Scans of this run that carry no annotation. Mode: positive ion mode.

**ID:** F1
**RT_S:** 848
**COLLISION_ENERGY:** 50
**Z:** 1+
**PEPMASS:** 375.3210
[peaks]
[317.369, 0.96]
[228.424, 0.85]
[223.882, 0.92]
[171.527, 0.85]
[80.443, 0.80]
[61.305, 1.00]
[60.732, 0.87]

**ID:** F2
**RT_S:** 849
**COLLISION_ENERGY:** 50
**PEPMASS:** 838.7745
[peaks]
[758.015, 0.87]
[209.564, 0.67]
[110.072, 1.00]
[103.961, 0.75]

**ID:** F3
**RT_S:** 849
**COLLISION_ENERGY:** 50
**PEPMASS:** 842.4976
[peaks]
[485.330, 1.00]

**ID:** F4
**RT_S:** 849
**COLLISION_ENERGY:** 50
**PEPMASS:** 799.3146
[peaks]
[616.091, 1.00]
[566.591, 0.96]
[411.136, 0.95]

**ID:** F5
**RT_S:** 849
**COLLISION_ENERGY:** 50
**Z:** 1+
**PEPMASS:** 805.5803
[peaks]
[671.452, 0.35]
[164.859, 0.32]
[121.874, 0.36]
[110.072, 1.00]
[86.096, 0.61]

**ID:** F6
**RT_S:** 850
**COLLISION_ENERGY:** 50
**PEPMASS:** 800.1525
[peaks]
[470.538, 0.35]
[341.228, 0.39]
[152.970, 0.33]
[110.071, 1.00]
[86.097, 0.43]
[84.081, 0.74]

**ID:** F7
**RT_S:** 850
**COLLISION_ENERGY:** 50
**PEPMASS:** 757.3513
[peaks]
[4461.210, 1.00]
[1012.880, 0.90]

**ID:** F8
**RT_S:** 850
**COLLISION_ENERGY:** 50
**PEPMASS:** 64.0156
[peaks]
[61.071, 0.84]
[60.403, 0.82]
[57.988, 0.92]
[56.879, 0.93]
[56.453, 1.00]
[54.889, 0.87]
[54.604, 0.92]
[51.834, 0.84]
[51.755, 0.81]
[47.086, 0.79]
[44.625, 0.88]
[42.356, 0.83]
[41.911, 0.83]
[40.565, 0.87]

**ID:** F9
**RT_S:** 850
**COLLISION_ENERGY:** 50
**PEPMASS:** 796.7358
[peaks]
[578.317, 1.00]
[460.944, 0.92]

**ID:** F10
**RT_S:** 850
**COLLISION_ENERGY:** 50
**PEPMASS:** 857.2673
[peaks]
[200.971, 0.22]
[129.102, 0.42]
[120.080, 0.22]
[110.071, 1.00]

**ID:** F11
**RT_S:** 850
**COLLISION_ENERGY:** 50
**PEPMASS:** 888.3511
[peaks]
[540.901, 0.80]
[478.661, 1.00]
[450.954, 0.75]
[444.249, 0.84]
[125.037, 0.83]

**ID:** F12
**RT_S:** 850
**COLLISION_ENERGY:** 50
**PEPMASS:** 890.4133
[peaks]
[821.488, 0.40]
[767.444, 0.75]
[687.394, 0.32]
[654.360, 1.00]
[497.210, 0.46]
[462.970, 0.30]

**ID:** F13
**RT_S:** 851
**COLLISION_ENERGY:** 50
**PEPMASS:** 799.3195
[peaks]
[476.684, 1.00]

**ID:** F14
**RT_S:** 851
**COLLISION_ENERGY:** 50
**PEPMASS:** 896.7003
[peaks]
[894.190, 1.00]
[767.448, 0.71]

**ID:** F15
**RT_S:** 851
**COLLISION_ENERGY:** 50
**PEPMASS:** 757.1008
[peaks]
[713.255, 1.00]

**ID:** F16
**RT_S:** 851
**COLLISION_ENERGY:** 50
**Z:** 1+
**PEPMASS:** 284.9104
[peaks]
[210.881, 1.00]
[204.928, 0.92]
[150.987, 0.95]
[91.220, 0.92]
[52.840, 0.79]

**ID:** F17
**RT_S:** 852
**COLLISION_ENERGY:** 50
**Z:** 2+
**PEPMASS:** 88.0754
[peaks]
[174.390, 0.09]
[168.945, 0.08]
[90.443, 0.08]
[88.075, 1.00]
[71.049, 0.18]
[70.065, 0.46]
[69.000, 0.09]
[45.259, 0.07]
[43.018, 0.20]

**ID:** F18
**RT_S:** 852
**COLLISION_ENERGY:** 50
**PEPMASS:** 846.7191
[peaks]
[3678.933, 0.86]
[968.364, 0.73]
[845.832, 1.00]

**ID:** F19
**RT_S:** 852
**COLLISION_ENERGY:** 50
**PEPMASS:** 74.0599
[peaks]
[74.060, 0.08]
[46.065, 1.00]

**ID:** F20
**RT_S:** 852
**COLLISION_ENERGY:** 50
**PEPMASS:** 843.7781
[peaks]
[461.885, 1.00]

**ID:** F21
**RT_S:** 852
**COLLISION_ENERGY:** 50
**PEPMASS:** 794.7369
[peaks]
[345.408, 0.87]
[316.192, 0.78]
[291.795, 1.00]
[121.049, 0.84]
[88.982, 0.91]

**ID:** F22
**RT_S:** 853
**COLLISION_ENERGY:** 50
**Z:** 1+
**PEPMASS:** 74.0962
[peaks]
[74.096, 1.00]
[46.065, 0.11]

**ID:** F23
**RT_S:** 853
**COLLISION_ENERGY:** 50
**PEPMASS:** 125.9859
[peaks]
[108.566, 0.46]
[108.044, 1.00]
[84.959, 0.65]
[83.315, 0.44]
[54.356, 0.35]
[44.385, 0.40]
[41.388, 0.36]

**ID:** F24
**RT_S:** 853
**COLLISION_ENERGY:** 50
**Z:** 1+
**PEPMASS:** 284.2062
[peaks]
[86.810, 1.00]
[63.114, 0.99]

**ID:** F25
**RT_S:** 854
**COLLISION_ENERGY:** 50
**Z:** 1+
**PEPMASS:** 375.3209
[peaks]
[179.836, 0.99]
[108.935, 1.00]
[99.128, 0.94]
[85.922, 0.93]

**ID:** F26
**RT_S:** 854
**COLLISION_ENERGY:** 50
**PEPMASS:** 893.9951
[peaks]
[724.764, 1.00]
[429.177, 0.90]

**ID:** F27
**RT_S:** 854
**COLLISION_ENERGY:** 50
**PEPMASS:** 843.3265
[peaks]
[841.398, 0.93]
[839.166, 1.00]
[454.065, 0.86]

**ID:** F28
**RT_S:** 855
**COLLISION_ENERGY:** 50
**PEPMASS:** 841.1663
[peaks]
[839.430, 0.25]
[820.484, 0.32]
[813.422, 0.28]
[768.445, 0.28]
[767.437, 1.00]
[750.431, 0.27]
[734.410, 0.24]
[708.353, 0.23]
[693.383, 0.36]
[656.361, 0.28]
[654.360, 0.85]
[607.342, 0.36]
[553.310, 0.46]
[467.186, 0.28]

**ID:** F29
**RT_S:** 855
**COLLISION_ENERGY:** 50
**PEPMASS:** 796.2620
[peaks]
[702.810, 0.86]
[695.258, 0.97]
[688.749, 0.90]
[683.250, 0.88]
[663.783, 0.86]
[601.541, 0.85]
[550.650, 1.00]
[530.820, 0.88]
[527.284, 0.85]
[524.474, 0.86]
[495.575, 0.87]
[476.070, 0.93]
[459.264, 0.86]
[439.281, 0.75]

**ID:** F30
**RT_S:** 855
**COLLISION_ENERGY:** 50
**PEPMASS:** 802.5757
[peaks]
[947.440, 0.81]
[878.508, 0.95]
[847.931, 0.86]
[802.584, 1.00]

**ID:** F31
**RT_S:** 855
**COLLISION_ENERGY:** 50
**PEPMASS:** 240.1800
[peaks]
[228.418, 1.00]
[145.740, 0.86]

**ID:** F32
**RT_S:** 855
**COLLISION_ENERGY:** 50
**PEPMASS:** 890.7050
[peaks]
[866.499, 0.59]
[865.463, 0.46]
[828.440, 0.37]
[820.484, 0.54]
[813.431, 0.41]
[772.433, 0.34]
[768.451, 0.42]
[767.448, 0.85]
[714.359, 0.34]
[654.358, 1.00]
[637.341, 0.38]
[553.312, 0.53]
[528.253, 0.35]
[467.190, 0.37]

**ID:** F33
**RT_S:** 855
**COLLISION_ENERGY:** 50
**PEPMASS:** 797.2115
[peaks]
[767.444, 1.00]
[750.600, 0.47]
[655.352, 0.44]
[654.355, 0.96]
[639.334, 0.37]
[605.134, 0.41]
[538.223, 0.39]

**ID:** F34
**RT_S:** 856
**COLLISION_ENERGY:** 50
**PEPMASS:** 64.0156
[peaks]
[55.172, 0.97]
[47.639, 1.00]

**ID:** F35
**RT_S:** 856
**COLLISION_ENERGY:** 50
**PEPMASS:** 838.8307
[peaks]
[228.434, 0.58]
[169.278, 0.48]
[159.934, 0.43]
[136.254, 0.43]
[129.419, 0.52]
[110.071, 1.00]

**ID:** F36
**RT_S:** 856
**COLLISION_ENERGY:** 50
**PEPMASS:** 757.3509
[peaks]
[1788.298, 0.82]
[756.609, 1.00]

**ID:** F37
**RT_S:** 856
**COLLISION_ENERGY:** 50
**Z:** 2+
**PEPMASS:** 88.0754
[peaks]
[154.478, 0.10]
[88.076, 1.00]
[70.065, 0.85]
[64.858, 0.10]
[51.579, 0.11]
[43.018, 0.25]

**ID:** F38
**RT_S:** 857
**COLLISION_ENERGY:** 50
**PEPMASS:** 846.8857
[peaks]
[636.492, 0.91]
[494.401, 1.00]

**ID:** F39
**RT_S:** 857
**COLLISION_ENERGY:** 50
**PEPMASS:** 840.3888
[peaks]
[1169.887, 1.00]
[840.510, 0.85]

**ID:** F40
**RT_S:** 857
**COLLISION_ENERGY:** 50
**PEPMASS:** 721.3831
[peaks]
[536.317, 1.00]

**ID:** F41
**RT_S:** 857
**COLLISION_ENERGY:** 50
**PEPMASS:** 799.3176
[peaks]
[659.642, 1.00]
[518.713, 0.87]

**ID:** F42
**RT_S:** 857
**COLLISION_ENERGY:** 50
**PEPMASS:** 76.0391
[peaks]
[67.065, 1.00]
[58.819, 0.69]

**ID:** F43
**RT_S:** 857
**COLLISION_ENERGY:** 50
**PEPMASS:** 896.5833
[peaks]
[441.195, 1.00]

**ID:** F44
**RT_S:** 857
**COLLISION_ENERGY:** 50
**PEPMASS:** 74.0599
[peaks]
[74.060, 0.07]
[46.065, 1.00]

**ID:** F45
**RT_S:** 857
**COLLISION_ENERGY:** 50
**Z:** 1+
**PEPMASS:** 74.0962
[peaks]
[74.096, 1.00]
[46.065, 0.11]

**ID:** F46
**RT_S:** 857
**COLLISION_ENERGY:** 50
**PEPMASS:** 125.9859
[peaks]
[108.045, 1.00]
[84.960, 0.76]
[52.456, 0.37]
[50.026, 0.42]
[46.709, 0.44]
[44.876, 0.40]
[44.219, 0.41]

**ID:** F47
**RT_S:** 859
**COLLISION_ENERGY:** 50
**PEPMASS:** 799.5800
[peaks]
[669.509, 0.99]
[402.055, 1.00]

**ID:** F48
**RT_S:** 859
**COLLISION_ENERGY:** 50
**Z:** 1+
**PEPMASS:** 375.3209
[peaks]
[228.433, 1.00]
[219.571, 0.86]
[107.724, 0.66]
[86.367, 0.65]
[80.410, 0.78]
[78.709, 0.66]
[73.019, 0.63]
[50.521, 0.73]

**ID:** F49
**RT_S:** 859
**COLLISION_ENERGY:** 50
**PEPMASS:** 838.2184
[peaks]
[443.205, 0.60]
[156.398, 0.70]
[110.072, 1.00]

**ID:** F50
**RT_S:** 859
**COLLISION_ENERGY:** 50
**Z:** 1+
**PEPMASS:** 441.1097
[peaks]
[141.092, 0.47]
[134.026, 0.54]
[119.977, 0.52]
[79.002, 0.49]
[76.021, 1.00]

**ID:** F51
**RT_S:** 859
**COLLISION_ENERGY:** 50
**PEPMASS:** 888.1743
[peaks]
[291.558, 0.49]
[175.018, 0.55]
[110.072, 1.00]
[98.186, 0.55]
[95.601, 0.43]

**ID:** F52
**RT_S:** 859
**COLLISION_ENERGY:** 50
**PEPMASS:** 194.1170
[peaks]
[194.118, 0.64]
[186.897, 0.11]
[135.044, 1.00]
[76.104, 0.10]
[58.065, 0.26]

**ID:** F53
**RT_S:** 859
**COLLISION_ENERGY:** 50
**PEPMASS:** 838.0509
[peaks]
[448.505, 0.82]
[125.740, 1.00]
[124.715, 0.86]
[110.072, 0.74]
[94.609, 0.96]

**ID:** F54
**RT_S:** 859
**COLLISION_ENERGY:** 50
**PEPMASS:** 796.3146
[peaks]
[1802.528, 0.75]
[1105.589, 0.79]
[974.062, 0.75]
[797.113, 0.92]
[796.909, 1.00]

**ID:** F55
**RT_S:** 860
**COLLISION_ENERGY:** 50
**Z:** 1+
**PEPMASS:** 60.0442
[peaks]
[60.044, 1.00]
[43.018, 0.40]
[42.034, 0.02]

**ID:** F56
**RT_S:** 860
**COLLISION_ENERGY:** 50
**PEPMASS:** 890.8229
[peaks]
[866.495, 0.44]
[839.445, 0.36]
[820.480, 0.39]
[813.427, 0.35]
[772.923, 0.40]
[772.426, 0.41]
[768.444, 0.42]
[767.444, 1.00]
[750.443, 0.29]
[749.441, 0.35]
[655.360, 0.40]
[654.358, 0.95]
[637.330, 0.36]
[553.310, 0.44]

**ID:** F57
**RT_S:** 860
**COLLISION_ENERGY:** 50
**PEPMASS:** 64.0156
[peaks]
[46.925, 0.89]
[45.306, 1.00]

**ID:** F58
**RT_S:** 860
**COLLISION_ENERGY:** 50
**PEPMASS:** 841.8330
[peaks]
[767.446, 1.00]
[655.364, 0.44]
[654.359, 0.82]
[628.327, 0.36]
[563.285, 0.38]
[553.303, 0.42]
[524.248, 0.43]
[482.222, 0.44]
[477.262, 0.33]
[467.189, 0.56]
[425.223, 0.37]

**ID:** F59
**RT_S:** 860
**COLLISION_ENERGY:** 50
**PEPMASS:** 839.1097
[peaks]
[229.568, 0.44]
[110.071, 1.00]
[93.957, 0.42]

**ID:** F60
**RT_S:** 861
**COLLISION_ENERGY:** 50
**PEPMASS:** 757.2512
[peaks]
[654.361, 0.94]
[621.350, 0.67]
[553.308, 1.00]

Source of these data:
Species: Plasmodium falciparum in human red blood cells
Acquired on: Thermo Orbitrap Exploris 240
This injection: strain: PfD7-GFP; health: infected; material: red blood cells; time: 8 h; treatment: vehicle (DMSO); chromatography: HILIC; Atlantis Premier BEH Z-HILIC (100 x 2.1mm, 1.7um)
Title: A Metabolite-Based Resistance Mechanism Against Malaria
